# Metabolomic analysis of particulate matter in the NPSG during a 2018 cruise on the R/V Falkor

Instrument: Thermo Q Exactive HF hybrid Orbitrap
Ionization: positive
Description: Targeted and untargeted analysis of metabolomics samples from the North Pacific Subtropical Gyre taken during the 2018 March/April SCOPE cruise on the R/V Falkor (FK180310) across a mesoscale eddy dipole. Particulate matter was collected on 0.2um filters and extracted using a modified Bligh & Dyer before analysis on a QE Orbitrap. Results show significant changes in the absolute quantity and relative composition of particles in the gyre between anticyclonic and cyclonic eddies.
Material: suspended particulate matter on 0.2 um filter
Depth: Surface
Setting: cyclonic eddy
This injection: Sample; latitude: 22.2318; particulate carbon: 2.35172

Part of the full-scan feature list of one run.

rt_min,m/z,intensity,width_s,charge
3.06,119.069,5.9e4,21,-
3.06,140.107,5.7e4,16,-
3.06,186.944,5.7e4,23,-
3.06,369.228,5.4e4,4,-
3.06,244.191,5.3e4,16,-
3.07,233.915,2.7e5,45,-
3.07,121.040,2.2e5,20,-
3.07,235.132,5.6e4,18,-
3.07,145.097,5.5e4,11,-
3.07,110.069,4.6e4,10,-
3.09,172.116,5.5e4,31,-
3.09,198.113,5.1e4,16,-
3.09,354.051,5.0e4,29,-
3.09,93.045,4.6e4,9,-
3.11,106.066,5.7e4,11,-
3.11,406.280,4.9e4,27,-
3.12,139.050,1.6e5,20,-
3.12,83.015,6.4e4,23,-
3.12,187.144,6.2e4,80,-
3.12,110.105,4.9e4,20,-
3.14,183.113,7.3e4,171,-
3.15,199.042,4.8e4,20,-
3.18,143.067,5.2e4,14,-
3.18,359.207,5.1e4,14,-
3.20,113.071,6.1e4,24,-
3.21,406.207,5.0e4,11,-
3.21,214.108,4.5e4,16,-
3.23,383.153,1.4e5,24,-
3.23,259.154,6.7e4,38,-
3.23,230.175,5.7e4,8,-
3.23,478.301,5.7e4,29,-
3.23,279.159,5.5e4,7,-
3.23,90.056,5.0e4,17,-
3.23,128.107,4.9e4,19,-
3.24,172.091,9.4e4,15,-
3.24,154.080,9.2e4,16,-
3.24,466.265,6.6e4,66,-
3.24,173.081,6.1e4,30,-
3.24,218.103,5.8e4,22,-
3.24,297.132,5.4e4,67,-
3.24,236.149,5.3e4,33,-
3.24,184.097,5.3e4,10,-
3.26,271.116,7.8e4,281,-
3.26,358.222,7.0e4,27,-
3.26,125.079,6.1e4,10,-
3.26,284.197,5.3e4,6,-
3.26,126.092,5.2e4,22,-
3.26,284.149,5.0e4,12,-
3.26,117.103,4.7e4,21,-
3.26,186.944,4.6e4,8,-
3.29,273.095,1.4e5,32,-
3.30,329.196,6.1e4,83,-
3.30,137.108,5.8e4,6,-
3.30,90.092,4.7e4,7,-
3.30,193.086,4.7e4,23,-
3.32,294.952,4.7e4,13,-
3.33,119.069,6.1e4,140,-
3.33,256.264,5.5e4,19,-
3.33,223.169,4.9e4,9,-
3.35,194.067,2.7e5,16,-
3.35,362.181,7.6e4,123,-
3.35,140.079,6.1e4,58,-
3.35,221.064,5.7e4,7,-
3.35,127.033,5.5e4,13,-
3.35,167.154,5.2e4,12,-
3.35,140.107,5.0e4,6,-
3.36,291.105,5.4e4,20,-
3.38,227.092,6.3e4,64,-
3.43,83.086,5.7e4,14,-
3.43,244.118,5.6e4,52,-
3.43,274.129,5.4e4,7,-
3.43,87.056,4.4e4,7,-
3.44,388.233,7.6e4,241,-
3.44,492.281,4.9e4,6,-
3.44,157.122,4.8e4,10,-
3.46,188.038,7.6e4,12,-
3.46,235.132,5.7e4,21,-
3.46,85.029,5.4e4,13,-
3.47,84.056,5.1e4,7,-
3.49,181.127,1.8e5,25,-
3.49,283.116,7.1e4,159,-
3.49,313.045,6.1e4,16,-
3.49,321.211,6.0e4,23,-
3.49,494.297,5.3e4,5,-
3.49,243.207,5.2e4,10,-
3.49,339.180,4.8e4,8,-
3.50,128.107,6.8e4,16,-
3.50,197.009,6.2e4,36,-
3.50,232.191,5.9e4,34,-
3.50,164.101,5.5e4,16,-
3.50,311.148,4.9e4,21,-
3.50,248.186,4.7e4,8,-
3.52,150.085,7.1e4,15,-
3.52,218.103,6.6e4,9,-
3.52,126.041,5.2e4,29,-
3.52,313.001,4.9e4,10,-
3.53,173.117,6.9e4,191,-
3.53,269.101,6.8e4,16,-
3.53,199.042,5.5e4,21,-
3.53,278.212,5.1e4,30,-
3.53,256.155,4.9e4,6,-
3.53,125.045,4.3e4,10,-
3.55,188.092,5.6e4,27,-
3.56,90.056,5.1e4,23,-
3.58,240.142,5.7e4,16,-
3.59,230.175,4.9e4,5,-
3.65,215.128,2.7e5,464,-
3.65,225.112,2.1e5,476,-
3.65,127.112,8.5e4,98,-
3.65,244.191,6.6e4,64,-
3.65,248.186,6.5e4,17,-
3.65,116.119,5.9e4,6,-
3.65,259.100,5.3e4,5,-
3.65,110.069,5.1e4,8,-
3.67,363.221,7.3e4,28,-
3.67,315.301,5.8e4,36,-
3.67,161.133,5.7e4,98,-
3.67,340.197,5.4e4,95,-
3.67,126.092,5.1e4,7,-
3.67,167.118,5.1e4,8,-
3.68,448.291,5.6e4,12,-
3.70,137.107,4.6e4,7,-
3.71,141.054,7.2e4,19,-
3.71,197.081,6.1e4,25,-
3.71,353.235,5.4e4,18,-
3.71,406.207,5.2e4,5,-
3.71,84.056,4.8e4,7,-
3.71,172.116,4.6e4,16,-
3.73,107.050,6.3e4,9,-
3.73,221.154,5.7e4,87,-
3.73,62.982,4.8e4,12,-
3.75,302.160,1.3e5,424,-
3.75,354.051,6.7e4,21,-
3.75,297.132,6.7e4,6,-
3.75,93.041,6.5e4,66,-
3.75,338.181,6.4e4,65,-
3.75,410.275,6.0e4,22,-
3.75,186.944,5.9e4,5,-
3.75,212.136,5.6e4,11,-
3.75,323.187,5.1e4,11,-
3.76,137.133,6.3e4,49,-
3.76,110.105,5.6e4,15,-
3.76,140.107,5.4e4,7,-
3.76,157.122,5.0e4,18,-
3.76,262.129,5.0e4,10,-
3.78,386.042,2.0e5,14,-
3.78,141.114,8.5e4,13,-
3.78,247.167,7.8e4,151,-
3.78,260.160,7.1e4,27,-
3.78,106.066,6.6e4,45,-
3.78,394.208,6.4e4,62,-
3.78,83.086,6.3e4,49,-
3.78,243.159,6.3e4,123,-
3.78,365.237,5.9e4,18,-
3.78,71.050,5.8e4,91,-
3.78,374.254,5.7e4,17,-
3.78,313.044,4.8e4,7,-
3.79,193.123,2.4e5,475,-
3.79,229.144,2.1e5,482,-
3.79,244.155,1.5e5,452,-
3.79,454.265,8.3e4,98,-
3.79,192.102,8.3e4,153,-
3.79,117.103,7.0e4,25,-
3.79,341.158,6.8e4,147,-
3.79,140.082,6.8e4,90,-
3.79,267.122,6.6e4,190,-
3.79,119.036,6.3e4,9,-
3.79,256.155,6.3e4,12,-
3.79,222.149,6.1e4,137,-
3.79,265.143,6.0e4,41,-
3.79,281.138,5.7e4,112,-
3.79,147.984,5.6e4,5,-
3.79,291.163,5.5e4,7,-
3.79,240.142,5.3e4,6,-
3.81,433.094,1.6e5,14,-
3.81,122.072,7.5e4,51,-
3.81,525.085,6.8e4,5,-
3.81,321.210,6.6e4,5,-
3.81,121.030,6.2e4,13,-
3.81,101.108,6.0e4,26,-
3.81,288.217,6.0e4,22,-
3.81,103.087,5.6e4,6,-
3.82,151.123,1.5e5,395,-
3.82,258.170,6.4e4,46,-
3.82,315.143,6.4e4,9,-
3.82,379.216,5.2e4,15,-
3.84,188.038,2.5e5,14,-
3.84,243.123,2.3e5,463,-
3.84,271.154,1.6e5,436,-
3.84,120.033,1.3e5,14,-
3.84,449.090,1.3e5,14,-
3.84,220.118,7.7e4,94,-
3.84,241.004,6.4e4,15,-
3.84,452.249,5.8e4,45,-
3.84,149.060,5.2e4,9,-
3.85,184.097,5.9e4,49,-
3.85,214.108,5.8e4,30,-
3.85,172.116,5.5e4,28,-
3.88,157.170,7.3e4,16,-
3.88,231.116,6.3e4,17,-
